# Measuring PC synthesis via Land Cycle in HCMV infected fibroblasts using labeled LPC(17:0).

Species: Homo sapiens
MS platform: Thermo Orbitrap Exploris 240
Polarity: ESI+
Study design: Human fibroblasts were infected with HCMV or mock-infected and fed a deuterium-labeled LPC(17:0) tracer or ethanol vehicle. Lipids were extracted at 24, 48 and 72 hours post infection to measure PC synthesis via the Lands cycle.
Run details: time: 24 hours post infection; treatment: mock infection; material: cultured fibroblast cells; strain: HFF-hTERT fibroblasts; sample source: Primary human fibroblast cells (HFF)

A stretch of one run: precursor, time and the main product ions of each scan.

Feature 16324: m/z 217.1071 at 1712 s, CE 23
{"mz": 217.1060, "i": 100.0}; {"mz": 155.0702, "i": 32.6}; {"mz": 53.9851, "i": 22.2}; {"mz": 115.0725, "i": 20.4}; {"mz": 81.0167, "i": 20.1}; {"mz": 76.0563, "i": 19.3}

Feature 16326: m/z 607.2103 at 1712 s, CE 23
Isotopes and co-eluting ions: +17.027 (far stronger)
{"mz": 569.5419, "i": 100.0}; {"mz": 452.4362, "i": 99.5}; {"mz": 164.8696, "i": 91.9}; {"mz": 194.8237, "i": 88.1}; {"mz": 427.6899, "i": 86.4}; {"mz": 127.1545, "i": 77.7}; {"mz": 319.0454, "i": 76.5}

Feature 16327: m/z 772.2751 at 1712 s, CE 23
{"mz": 425.6442, "i": 100.0}; {"mz": 240.6157, "i": 93.2}; {"mz": 742.8087, "i": 92.2}; {"mz": 242.6832, "i": 86.1}; {"mz": 265.1934, "i": 83.0}; {"mz": 123.4838, "i": 82.4}; {"mz": 277.7682, "i": 81.2}

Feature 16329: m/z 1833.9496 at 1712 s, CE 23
{"mz": 202.0888, "i": 100.0}; {"mz": 1524.7458, "i": 76.4}; {"mz": 526.2455, "i": 71.0}; {"mz": 674.0074, "i": 68.4}; {"mz": 366.7790, "i": 67.8}; {"mz": 1787.9841, "i": 65.6}; {"mz": 1422.5648, "i": 63.7}; {"mz": 306.1848, "i": 63.2}; {"mz": 1128.1548, "i": 60.4}; {"mz": 308.8782, "i": 60.1}; {"mz": 515.0436, "i": 59.5}; {"mz": 736.7477, "i": 58.7}; {"mz": 312.4578, "i": 56.3}; {"mz": 346.3240, "i": 55.9}; {"mz": 602.7346, "i": 55.8}; {"mz": 288.0118, "i": 55.0}; {"mz": 347.9396, "i": 53.7}; {"mz": 373.8676, "i": 53.3}; {"mz": 916.7505, "i": 53.1}; {"mz": 185.9516, "i": 52.9}

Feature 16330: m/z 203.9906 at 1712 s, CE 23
{"mz": 203.9905, "i": 100.0}; {"mz": 69.9172, "i": 13.0}; {"mz": 55.0055, "i": 12.3}; {"mz": 46.0194, "i": 11.9}

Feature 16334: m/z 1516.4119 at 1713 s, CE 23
{"mz": 697.3658, "i": 100.0}; {"mz": 303.5038, "i": 91.8}; {"mz": 1094.1819, "i": 84.1}; {"mz": 1305.3345, "i": 83.8}; {"mz": 183.6461, "i": 81.9}; {"mz": 348.4478, "i": 81.4}; {"mz": 430.7681, "i": 78.6}; {"mz": 460.6366, "i": 68.8}

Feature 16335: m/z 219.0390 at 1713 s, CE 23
{"mz": 219.0393, "i": 100.0}; {"mz": 150.1857, "i": 25.5}; {"mz": 83.1027, "i": 24.1}; {"mz": 63.0049, "i": 20.5}

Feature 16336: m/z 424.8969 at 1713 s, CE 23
{"mz": 294.7079, "i": 100.0}; {"mz": 267.1175, "i": 82.7}; {"mz": 383.4287, "i": 81.8}; {"mz": 138.0956, "i": 78.3}; {"mz": 178.8894, "i": 77.1}; {"mz": 173.9941, "i": 75.8}; {"mz": 161.8261, "i": 75.5}

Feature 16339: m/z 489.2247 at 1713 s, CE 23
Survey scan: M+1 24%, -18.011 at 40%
{"mz": 489.2248, "i": 100.0}; {"mz": 69.2636, "i": 9.6}; {"mz": 177.5761, "i": 9.5}; {"mz": 170.5255, "i": 9.3}; {"mz": 91.3589, "i": 9.3}; {"mz": 392.9489, "i": 9.1}; {"mz": 65.4525, "i": 8.7}; {"mz": 77.7798, "i": 8.7}; {"mz": 81.5705, "i": 8.7}; {"mz": 77.2403, "i": 8.2}; {"mz": 100.0272, "i": 8.2}

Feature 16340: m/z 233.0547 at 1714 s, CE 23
{"mz": 233.0542, "i": 100.0}; {"mz": 56.6163, "i": 12.5}; {"mz": 60.2933, "i": 11.3}; {"mz": 58.9700, "i": 11.1}

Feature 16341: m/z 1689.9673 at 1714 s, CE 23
{"mz": 566.2805, "i": 100.0}; {"mz": 211.1526, "i": 96.6}; {"mz": 423.0748, "i": 92.6}; {"mz": 222.9209, "i": 89.6}; {"mz": 247.9851, "i": 87.5}; {"mz": 190.5279, "i": 86.5}; {"mz": 424.1161, "i": 85.4}; {"mz": 159.9027, "i": 83.0}; {"mz": 153.8152, "i": 82.4}; {"mz": 684.8982, "i": 75.1}

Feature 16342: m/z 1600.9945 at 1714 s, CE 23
{"mz": 536.2310, "i": 100.0}; {"mz": 1433.4835, "i": 99.3}; {"mz": 155.0714, "i": 99.1}; {"mz": 152.9536, "i": 97.2}; {"mz": 672.5338, "i": 96.8}; {"mz": 330.9036, "i": 93.0}; {"mz": 870.9508, "i": 92.0}; {"mz": 243.3068, "i": 87.5}; {"mz": 345.1479, "i": 86.6}

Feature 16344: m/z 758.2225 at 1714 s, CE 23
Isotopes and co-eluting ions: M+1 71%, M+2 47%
{"mz": 299.0619, "i": 100.0}; {"mz": 429.0888, "i": 69.9}; {"mz": 503.1072, "i": 48.2}; {"mz": 415.0363, "i": 47.3}; {"mz": 355.0697, "i": 43.2}; {"mz": 281.0503, "i": 34.2}; {"mz": 359.0288, "i": 32.4}; {"mz": 239.0955, "i": 17.9}; {"mz": 225.0434, "i": 15.6}; {"mz": 221.0845, "i": 14.3}; {"mz": 167.0556, "i": 11.6}; {"mz": 149.0455, "i": 8.3}; {"mz": 341.0186, "i": 6.7}; {"mz": 534.1127, "i": 6.3}; {"mz": 295.1027, "i": 5.6}; {"mz": 399.8777, "i": 5.4}; {"mz": 732.8896, "i": 4.6}; {"mz": 88.8694, "i": 4.4}

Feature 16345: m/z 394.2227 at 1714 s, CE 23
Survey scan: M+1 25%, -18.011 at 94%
{"mz": 129.9603, "i": 100.0}; {"mz": 83.8866, "i": 89.8}; {"mz": 296.2055, "i": 86.4}; {"mz": 61.9416, "i": 78.3}

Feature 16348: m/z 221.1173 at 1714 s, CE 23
{"mz": 221.1167, "i": 100.0}; {"mz": 90.9767, "i": 59.6}; {"mz": 69.1999, "i": 13.0}; {"mz": 54.2502, "i": 12.6}; {"mz": 67.5796, "i": 12.4}; {"mz": 87.5393, "i": 12.2}; {"mz": 62.2959, "i": 12.2}; {"mz": 71.7410, "i": 12.0}; {"mz": 153.4904, "i": 11.9}; {"mz": 70.5432, "i": 11.3}; {"mz": 79.1658, "i": 11.1}; {"mz": 79.3624, "i": 10.9}; {"mz": 109.3723, "i": 10.6}; {"mz": 72.3323, "i": 10.4}

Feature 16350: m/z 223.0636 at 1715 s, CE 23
{"mz": 223.0637, "i": 100.0}; {"mz": 111.9633, "i": 15.4}; {"mz": 188.9644, "i": 13.8}; {"mz": 101.9810, "i": 13.3}; {"mz": 201.8142, "i": 12.7}; {"mz": 101.1208, "i": 12.6}

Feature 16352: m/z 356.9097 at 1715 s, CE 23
{"mz": 244.7657, "i": 100.0}; {"mz": 133.1096, "i": 78.4}; {"mz": 273.2879, "i": 76.7}

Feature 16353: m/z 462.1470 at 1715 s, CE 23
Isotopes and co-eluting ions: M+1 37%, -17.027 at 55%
{"mz": 73.9228, "i": 100.0}; {"mz": 81.9598, "i": 81.3}; {"mz": 276.9917, "i": 81.3}; {"mz": 90.0510, "i": 71.1}

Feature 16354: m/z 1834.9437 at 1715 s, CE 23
{"mz": 543.4072, "i": 100.0}; {"mz": 308.6288, "i": 93.4}; {"mz": 581.0240, "i": 89.8}; {"mz": 172.6066, "i": 85.9}; {"mz": 204.6098, "i": 84.9}; {"mz": 239.2731, "i": 84.4}; {"mz": 208.4405, "i": 83.8}; {"mz": 172.2738, "i": 80.3}; {"mz": 491.1110, "i": 76.6}; {"mz": 280.4981, "i": 73.3}

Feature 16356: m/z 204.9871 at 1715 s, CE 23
{"mz": 204.9869, "i": 100.0}; {"mz": 88.9781, "i": 24.5}; {"mz": 197.0496, "i": 12.0}; {"mz": 65.9127, "i": 11.1}

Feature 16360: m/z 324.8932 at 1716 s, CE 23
{"mz": 162.5174, "i": 100.0}; {"mz": 131.8234, "i": 88.3}; {"mz": 69.7361, "i": 87.7}; {"mz": 171.7561, "i": 81.4}; {"mz": 124.4841, "i": 78.4}

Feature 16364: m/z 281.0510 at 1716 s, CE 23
{"mz": 281.0512, "i": 100.0}; {"mz": 258.5815, "i": 51.0}; {"mz": 232.9043, "i": 46.6}; {"mz": 119.2721, "i": 46.1}; {"mz": 70.9701, "i": 43.7}; {"mz": 93.5707, "i": 43.3}; {"mz": 79.4945, "i": 42.7}; {"mz": 124.5975, "i": 42.5}; {"mz": 193.5267, "i": 41.7}; {"mz": 73.7237, "i": 41.5}; {"mz": 64.5607, "i": 40.5}; {"mz": 63.2280, "i": 39.8}; {"mz": 85.7245, "i": 39.6}

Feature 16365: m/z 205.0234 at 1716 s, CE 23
{"mz": 205.0233, "i": 100.0}; {"mz": 88.9781, "i": 18.9}; {"mz": 90.0080, "i": 11.0}; {"mz": 165.9816, "i": 9.2}

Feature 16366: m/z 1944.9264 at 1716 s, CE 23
{"mz": 1586.2628, "i": 100.0}; {"mz": 873.8538, "i": 92.3}; {"mz": 1886.8070, "i": 91.9}; {"mz": 674.0541, "i": 91.4}; {"mz": 1292.2355, "i": 90.5}; {"mz": 570.0003, "i": 89.4}; {"mz": 1810.8934, "i": 88.8}; {"mz": 1349.1144, "i": 84.2}; {"mz": 584.4135, "i": 80.4}; {"mz": 244.8471, "i": 79.7}; {"mz": 432.5503, "i": 79.4}; {"mz": 173.3063, "i": 77.7}; {"mz": 209.0983, "i": 75.4}; {"mz": 243.2473, "i": 75.0}

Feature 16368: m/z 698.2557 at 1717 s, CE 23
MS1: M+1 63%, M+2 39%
{"mz": 295.1031, "i": 100.0}; {"mz": 369.1213, "i": 79.9}; {"mz": 239.0946, "i": 47.8}; {"mz": 413.6710, "i": 37.2}; {"mz": 269.1103, "i": 35.5}; {"mz": 221.0844, "i": 34.8}; {"mz": 233.2410, "i": 32.3}; {"mz": 342.7689, "i": 32.1}; {"mz": 213.1342, "i": 30.2}

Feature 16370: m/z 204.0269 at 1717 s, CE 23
{"mz": 204.0267, "i": 100.0}; {"mz": 202.0889, "i": 22.5}; {"mz": 88.9781, "i": 15.3}; {"mz": 97.1023, "i": 12.9}; {"mz": 167.9475, "i": 12.7}; {"mz": 46.9103, "i": 10.5}

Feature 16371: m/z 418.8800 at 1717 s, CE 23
{"mz": 114.2114, "i": 100.0}; {"mz": 344.5947, "i": 93.8}; {"mz": 108.3165, "i": 93.2}; {"mz": 112.5097, "i": 91.9}; {"mz": 121.8804, "i": 88.9}; {"mz": 118.5400, "i": 88.5}; {"mz": 114.8868, "i": 81.6}; {"mz": 87.8078, "i": 80.1}; {"mz": 75.8464, "i": 78.5}; {"mz": 215.4317, "i": 77.5}; {"mz": 62.3014, "i": 74.9}; {"mz": 107.1702, "i": 74.8}; {"mz": 124.4557, "i": 74.0}; {"mz": 212.6385, "i": 73.6}; {"mz": 62.1914, "i": 73.0}; {"mz": 60.0177, "i": 71.3}

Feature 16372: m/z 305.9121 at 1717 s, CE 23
{"mz": 131.3026, "i": 100.0}; {"mz": 68.2453, "i": 80.2}; {"mz": 88.9777, "i": 79.5}; {"mz": 59.1925, "i": 78.7}; {"mz": 59.5911, "i": 73.1}; {"mz": 291.4617, "i": 73.0}; {"mz": 103.9630, "i": 72.6}; {"mz": 54.4057, "i": 72.3}; {"mz": 60.7233, "i": 69.9}; {"mz": 174.6700, "i": 67.5}

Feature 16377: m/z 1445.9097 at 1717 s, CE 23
{"mz": 562.5745, "i": 100.0}; {"mz": 868.5484, "i": 99.1}; {"mz": 1129.2637, "i": 93.8}; {"mz": 819.0844, "i": 87.7}; {"mz": 1425.4420, "i": 85.2}

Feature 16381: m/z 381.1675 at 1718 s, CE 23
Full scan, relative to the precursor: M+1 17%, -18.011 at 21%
{"mz": 381.1669, "i": 100.0}; {"mz": 235.2531, "i": 9.2}; {"mz": 325.3710, "i": 8.1}; {"mz": 220.7767, "i": 8.1}; {"mz": 92.9890, "i": 8.0}; {"mz": 132.9105, "i": 8.0}; {"mz": 122.1378, "i": 7.3}
